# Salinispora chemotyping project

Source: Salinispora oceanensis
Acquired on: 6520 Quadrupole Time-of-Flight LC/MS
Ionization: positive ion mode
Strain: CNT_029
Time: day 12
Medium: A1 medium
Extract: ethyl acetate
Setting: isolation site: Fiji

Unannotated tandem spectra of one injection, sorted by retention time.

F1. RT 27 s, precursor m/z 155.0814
msms = [
    (155.084, 100),
    (152.025, 3),
    (141.869, 3),
    (127.083, 9),
    (100.125, 12)
]

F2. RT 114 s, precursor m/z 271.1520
msms = [
    (271.155, 6),
    (253.096, 7),
    (199.004, 2),
    (195.894, 2),
    (195.150, 3),
    (195.099, 67),
    (195.062, 1),
    (195.029, 7),
    (165.153, 2),
    (165.087, 100),
    (165.065, 16),
    (163.114, 1),
    (163.071, 24),
    (124.083, 1),
    (124.057, 5)
]

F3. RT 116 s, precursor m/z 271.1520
msms = [
    (195.992, 4),
    (195.916, 2),
    (195.098, 100),
    (177.083, 11),
    (165.155, 1),
    (165.141, 1),
    (165.089, 89),
    (163.070, 4)
]

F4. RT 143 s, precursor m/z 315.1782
msms = [
    (209.154, 2),
    (209.115, 23),
    (179.117, 2),
    (179.099, 5),
    (178.152, 2),
    (178.083, 5),
    (177.088, 25),
    (174.052, 2),
    (164.107, 2),
    (164.073, 21),
    (163.976, 1),
    (163.923, 2),
    (163.135, 3),
    (163.108, 7),
    (163.073, 100)
]

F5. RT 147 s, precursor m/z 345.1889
msms = [
    (242.152, 7),
    (207.096, 22),
    (205.886, 7),
    (202.095, 10),
    (178.090, 18),
    (177.214, 15),
    (177.089, 100),
    (163.065, 16),
    (145.930, 4),
    (123.065, 57)
]

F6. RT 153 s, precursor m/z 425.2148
msms = [
    (344.154, 15),
    (343.152, 8),
    (299.869, 11),
    (299.127, 55),
    (282.115, 9),
    (281.795, 11),
    (281.287, 8),
    (281.117, 86),
    (271.131, 7),
    (269.108, 23),
    (225.110, 82),
    (223.073, 28),
    (209.110, 9),
    (198.065, 17),
    (195.130, 8),
    (195.099, 39),
    (181.114, 7),
    (181.086, 31),
    (165.092, 13),
    (164.055, 6),
    (163.070, 100),
    (151.071, 45)
]

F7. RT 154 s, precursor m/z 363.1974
msms = [
    (344.164, 10),
    (326.666, 4),
    (321.074, 4),
    (283.117, 17),
    (167.209, 7),
    (166.092, 21),
    (163.117, 8),
    (163.070, 52),
    (162.150, 4),
    (160.079, 4),
    (133.875, 20),
    (132.067, 22),
    (132.048, 100),
    (114.091, 53),
    (111.096, 4)
]

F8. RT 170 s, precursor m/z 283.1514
msms = [
    (266.898, 2),
    (211.117, 3),
    (207.222, 4),
    (207.176, 3),
    (207.103, 100),
    (206.861, 4),
    (177.190, 9),
    (177.087, 83),
    (176.940, 8),
    (136.063, 12)
]

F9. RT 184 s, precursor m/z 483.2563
msms = [
    (419.206, 13),
    (389.197, 11),
    (387.178, 6),
    (375.181, 5),
    (357.669, 4),
    (357.166, 13),
    (343.195, 5),
    (343.155, 39),
    (329.197, 10),
    (311.130, 8),
    (311.103, 15),
    (283.152, 43),
    (281.111, 9),
    (269.114, 5),
    (253.140, 14),
    (240.121, 5),
    (239.120, 14),
    (208.104, 33),
    (207.192, 5),
    (207.097, 100),
    (179.102, 11),
    (177.089, 28)
]

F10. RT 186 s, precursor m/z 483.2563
msms = [
    (451.230, 10),
    (420.189, 15),
    (419.260, 9),
    (419.203, 97),
    (390.195, 10),
    (389.194, 16),
    (387.177, 100),
    (387.131, 10),
    (360.214, 9),
    (359.665, 11),
    (359.202, 21),
    (358.172, 20),
    (357.168, 59),
    (343.147, 15),
    (343.129, 12),
    (313.145, 16),
    (311.127, 8),
    (283.151, 57),
    (281.153, 10),
    (281.114, 34),
    (239.127, 8),
    (207.098, 21)
]

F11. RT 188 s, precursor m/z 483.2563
msms = [
    (329.193, 6),
    (323.129, 3),
    (314.141, 3),
    (313.138, 9),
    (281.114, 13),
    (280.104, 4),
    (270.117, 5),
    (238.070, 4),
    (209.114, 3),
    (207.101, 5),
    (181.085, 5),
    (179.099, 4),
    (178.093, 8),
    (177.088, 100),
    (177.056, 4),
    (165.089, 11),
    (164.077, 4),
    (163.072, 18),
    (135.078, 3),
    (133.061, 6),
    (123.066, 5),
    (121.067, 4)
]

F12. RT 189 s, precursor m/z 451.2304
msms = [
    (345.167, 21),
    (285.113, 10),
    (281.960, 9),
    (281.115, 12),
    (267.098, 16),
    (252.080, 13),
    (207.087, 19),
    (177.090, 46),
    (165.092, 11),
    (164.069, 31),
    (163.073, 100),
    (161.055, 6),
    (151.076, 9),
    (149.056, 21),
    (148.092, 6),
    (148.071, 26),
    (138.179, 8),
    (135.100, 7),
    (135.077, 29),
    (135.044, 22),
    (133.064, 10),
    (121.064, 39)
]

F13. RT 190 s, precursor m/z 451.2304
msms = [
    (420.201, 21),
    (419.509, 19),
    (419.258, 13),
    (419.202, 100),
    (419.165, 15),
    (389.193, 96),
    (388.177, 13),
    (387.177, 21),
    (357.165, 68),
    (357.121, 23),
    (355.153, 12),
    (344.150, 21),
    (343.179, 16),
    (343.150, 81),
    (313.139, 50),
    (311.119, 98),
    (304.120, 23),
    (283.147, 21),
    (281.113, 38),
    (272.055, 27),
    (207.092, 23),
    (163.075, 17)
]

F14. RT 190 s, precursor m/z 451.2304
msms = [
    (444.271, 5),
    (313.167, 13),
    (313.142, 44),
    (293.116, 15),
    (281.111, 15),
    (253.145, 27),
    (251.098, 41),
    (178.017, 8),
    (177.089, 100),
    (163.068, 55),
    (151.073, 9),
    (149.057, 22),
    (119.088, 8),
    (119.051, 68),
    (107.049, 34)
]

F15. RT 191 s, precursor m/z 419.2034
msms = [
    (409.996, 9),
    (388.191, 19),
    (387.164, 11),
    (358.174, 30),
    (357.189, 9),
    (357.156, 30),
    (327.156, 25),
    (325.146, 15),
    (314.130, 18),
    (313.130, 38),
    (311.129, 25),
    (283.160, 11),
    (283.128, 73),
    (281.115, 100),
    (207.095, 17),
    (188.068, 68),
    (181.179, 10),
    (165.114, 7),
    (165.088, 32),
    (163.086, 10),
    (163.069, 21),
    (135.085, 18)
]

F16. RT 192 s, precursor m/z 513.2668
msms = [
    (481.166, 8),
    (419.207, 14),
    (405.191, 8),
    (389.197, 30),
    (388.187, 14),
    (388.143, 12),
    (387.177, 43),
    (385.192, 7),
    (373.155, 14),
    (357.162, 34),
    (357.093, 5),
    (343.150, 66),
    (327.156, 7),
    (313.147, 22),
    (311.126, 13),
    (283.149, 100),
    (281.116, 65),
    (207.098, 59),
    (177.088, 40),
    (177.019, 12),
    (163.073, 8),
    (105.068, 25)
]

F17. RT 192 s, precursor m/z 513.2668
msms = [
    (480.440, 2),
    (451.236, 3),
    (343.150, 9),
    (284.347, 5),
    (283.158, 2),
    (283.121, 15),
    (281.148, 3),
    (281.115, 26),
    (269.097, 8),
    (207.101, 25),
    (195.102, 21),
    (193.147, 2),
    (193.120, 14),
    (181.087, 8),
    (178.020, 2),
    (177.087, 100),
    (165.204, 2),
    (163.171, 2),
    (163.135, 2),
    (163.110, 2),
    (163.073, 54),
    (107.048, 6)
]

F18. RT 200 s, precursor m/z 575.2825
msms = [
    (575.284, 18),
    (511.232, 32),
    (480.198, 6),
    (479.204, 100),
    (477.308, 9),
    (451.232, 18),
    (447.178, 94),
    (431.172, 17),
    (420.240, 5),
    (420.200, 10),
    (419.249, 8),
    (419.202, 58),
    (417.168, 34),
    (388.177, 11),
    (387.179, 26),
    (358.164, 11),
    (357.164, 25),
    (343.154, 8),
    (313.377, 6),
    (313.124, 17),
    (311.126, 8),
    (281.107, 9)
]

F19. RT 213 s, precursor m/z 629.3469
msms = [
    (533.856, 6),
    (473.812, 4),
    (400.198, 9),
    (271.018, 3),
    (207.097, 58),
    (179.113, 4),
    (177.144, 3),
    (177.086, 100),
    (177.060, 12),
    (176.186, 5)
]

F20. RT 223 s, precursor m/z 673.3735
msms = [
    (579.243, 4),
    (559.030, 3),
    (426.692, 2),
    (387.862, 3),
    (283.193, 4),
    (283.146, 25),
    (207.192, 2),
    (207.157, 3),
    (207.098, 96),
    (205.956, 4),
    (195.096, 22),
    (178.103, 7),
    (178.086, 13),
    (177.230, 3),
    (177.088, 100),
    (150.099, 2)
]

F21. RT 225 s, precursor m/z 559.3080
msms = [
    (557.197, 4),
    (452.997, 5),
    (452.294, 4),
    (451.725, 8),
    (451.230, 100),
    (377.109, 3),
    (375.177, 45),
    (345.243, 9),
    (345.159, 10),
    (283.148, 25),
    (281.114, 8),
    (253.140, 14),
    (208.109, 6),
    (208.099, 15),
    (207.101, 19),
    (177.085, 14),
    (164.134, 5),
    (164.081, 25),
    (162.148, 5),
    (151.069, 42),
    (140.141, 4),
    (126.960, 7)
]

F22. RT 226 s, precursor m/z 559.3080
msms = [
    (476.246, 2),
    (388.390, 3),
    (375.436, 8),
    (328.157, 2),
    (253.147, 12),
    (210.001, 5),
    (208.116, 5),
    (208.093, 12),
    (207.096, 34),
    (183.234, 3),
    (183.206, 3),
    (183.145, 4),
    (183.099, 100),
    (182.007, 3),
    (178.090, 22),
    (177.142, 4),
    (177.088, 98),
    (163.206, 3),
    (163.072, 40)
]

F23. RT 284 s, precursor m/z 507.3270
msms = [
    (507.331, 100),
    (484.429, 4),
    (462.242, 4),
    (382.188, 9),
    (315.808, 2),
    (315.703, 3),
    (311.759, 4),
    (288.148, 12),
    (227.270, 2),
    (200.105, 7),
    (171.056, 14),
    (156.080, 19),
    (115.990, 3)
]

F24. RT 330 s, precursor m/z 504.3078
msms = [
    (485.349, 4),
    (479.510, 2),
    (435.172, 3),
    (434.142, 2),
    (397.397, 3),
    (354.020, 1),
    (325.987, 2),
    (280.891, 2),
    (264.138, 2),
    (264.117, 2),
    (264.069, 16),
    (263.267, 1),
    (263.159, 6),
    (263.065, 100),
    (245.055, 10),
    (189.121, 2),
    (175.079, 2),
    (175.060, 13),
    (165.152, 2),
    (165.092, 43),
    (126.897, 2),
    (105.910, 2)
]

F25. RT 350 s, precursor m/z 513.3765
msms = [
    (437.978, 1),
    (335.039, 1),
    (329.191, 2),
    (328.108, 1),
    (320.737, 2),
    (283.143, 14),
    (263.064, 9),
    (253.149, 3),
    (253.136, 7),
    (207.098, 53),
    (193.153, 1),
    (193.116, 17),
    (177.203, 3),
    (177.157, 3),
    (177.088, 100),
    (165.083, 4)
]

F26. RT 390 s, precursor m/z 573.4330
msms = [
    (551.274, 1),
    (533.832, 1),
    (445.305, 1),
    (432.179, 1),
    (329.799, 1),
    (329.761, 2),
    (256.041, 2),
    (253.138, 10),
    (235.933, 1),
    (211.101, 1),
    (207.099, 48),
    (193.105, 4),
    (193.087, 8),
    (177.191, 1),
    (177.168, 4),
    (177.128, 7),
    (177.087, 100),
    (161.849, 2),
    (157.190, 1),
    (122.992, 1),
    (116.907, 3),
    (105.853, 1)
]
